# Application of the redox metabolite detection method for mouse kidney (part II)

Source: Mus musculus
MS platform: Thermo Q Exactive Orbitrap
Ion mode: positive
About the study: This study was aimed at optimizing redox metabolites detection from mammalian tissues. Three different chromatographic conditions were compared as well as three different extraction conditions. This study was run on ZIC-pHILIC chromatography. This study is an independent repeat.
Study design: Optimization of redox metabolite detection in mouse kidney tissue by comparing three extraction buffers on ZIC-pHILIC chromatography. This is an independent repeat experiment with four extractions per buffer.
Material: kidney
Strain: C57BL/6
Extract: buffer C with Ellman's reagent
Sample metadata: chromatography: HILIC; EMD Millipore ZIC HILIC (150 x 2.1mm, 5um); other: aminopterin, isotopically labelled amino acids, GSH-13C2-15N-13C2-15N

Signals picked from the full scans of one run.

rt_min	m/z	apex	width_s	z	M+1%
1.93	339.264	3.0e5	7	-	-
1.93	87.511	3.0e5	17	-	-
1.93	704.524	2.9e5	13	-	-
1.93	798.596	2.9e5	14	-	-
1.93	399.250	2.8e5	23	-	-
1.93	201.641	2.7e5	16	-	-
1.93	759.224	2.2e5	15	-	-
1.93	84.060	2.1e5	16	-	-
1.93	198.146	2.0e5	12	-	-
1.93	84.061	2.0e5	13	-	-
1.93	78.061	2.0e5	10	-	-
1.93	84.730	1.6e5	13	-	-
1.93	81.505	1.4e5	10	-	-
1.95	361.273	4.8e5	17	-	-
1.95	78.286	4.5e5	39	-	-
1.95	84.619	4.2e5	29	-	-
1.95	721.558	3.7e5	20	-	-
1.95	456.053	3.4e5	9	-	-
1.95	81.728	3.3e5	20	-	-
1.95	77.949	2.8e5	16	-	-
1.95	717.589	2.0e5	6	-	-
1.95	459.994	1.9e5	6	-	-
1.95	174.128	1.8e5	10	-	-
1.98	689.559	6.0e5	22	1	40
1.98	260.149	5.4e5	12	-	-
1.98	774.599	4.6e5	23	1	60
1.98	526.313	3.9e5	16	-	-
1.98	621.303	3.6e5	13	-	-
1.98	553.405	3.5e5	10	-	-
1.98	78.285	3.4e5	35	-	-
1.98	805.593	2.8e5	17	-	-
1.98	678.470	2.3e5	12	-	-
1.98	757.621	2.1e5	16	-	-
1.98	374.063	2.1e5	7	-	-
1.98	580.360	2.0e5	7	-	-
1.98	149.060	1.6e5	9	-	-
1.98	608.465	1.5e5	9	-	-
2.00	236.222	6.5e5	15	-	-
2.00	219.195	6.4e5	10	-	-
2.00	796.583	5.5e5	26	-	-
2.00	345.274	4.5e5	9	-	-
2.00	287.149	3.8e5	10	-	-
2.00	786.657	3.5e5	13	-	-
2.00	546.283	3.1e5	9	-	-
2.00	650.438	3.0e5	9	-	-
2.00	718.538	2.9e5	16	-	-
2.00	243.123	2.6e5	7	-	-
2.00	228.232	2.0e5	12	-	-
2.00	268.154	2.0e5	9	-	-
2.00	78.062	1.9e5	7	-	-
2.03	288.180	3.4e5	7	-	-
2.03	548.371	3.0e5	7	-	-
2.03	476.373	2.8e5	9	-	-
2.03	480.404	2.6e5	9	-	-
2.03	474.358	1.9e5	6	-	-
2.03	211.180	1.7e5	10	-	-
2.03	103.956	1.5e5	10	-	-
2.05	184.073	5.7e5	36	-	-
2.05	464.313	3.1e5	13	-	-
2.08	438.298	6.1e5	18	-	-
2.08	550.387	5.7e5	13	-	-
2.08	456.405	5.4e5	15	-	-
2.08	478.293	4.0e5	16	-	-
2.08	472.342	3.8e5	10	-	-
2.08	209.153	3.6e5	6	-	-
2.08	732.606	3.2e5	20	-	-
2.08	208.191	2.9e5	7	-	-
2.08	207.159	2.4e5	12	-	-
2.10	251.121	6.2e5	13	-	-
2.10	510.392	4.0e5	18	-	-
2.10	91.769	1.9e5	22	-	-
2.12	228.196	6.4e5	29	-	-
2.12	237.196	6.4e5	87	-	-
2.12	542.323	5.6e5	19	-	-
2.12	480.345	4.9e5	18	-	-
2.12	506.360	3.9e5	12	-	-
2.15	483.327	6.0e5	19	-	-
2.15	446.326	5.7e5	15	-	-
2.15	254.075	3.9e5	7	-	-
2.15	543.326	3.3e5	9	-	-
2.17	129.070	6.5e5	7	-	-
2.17	613.351	5.9e5	13	-	-
2.17	442.353	5.7e5	16	-	-
2.17	534.296	4.5e5	15	-	-
2.17	386.326	3.5e5	12	-	-
2.17	91.769	2.9e5	18	-	-
2.20	371.327	6.5e5	18	-	-
2.20	444.368	4.5e5	10	-	-
2.20	166.042	3.3e5	18	-	-
2.22	239.998	5.1e5	15	-	-
2.22	152.026	4.2e5	18	-	-
2.22	468.309	4.0e5	19	-	-
2.22	182.063	2.9e5	15	-	-
2.25	127.112	6.4e5	10	-	-
2.25	151.031	6.4e5	16	-	-
2.25	116.062	5.8e5	19	-	-
2.25	368.279	5.7e5	15	-	-
2.25	165.028	2.7e5	23	-	-
2.27	128.062	4.8e5	18	-	-
2.27	165.010	4.7e5	18	-	-
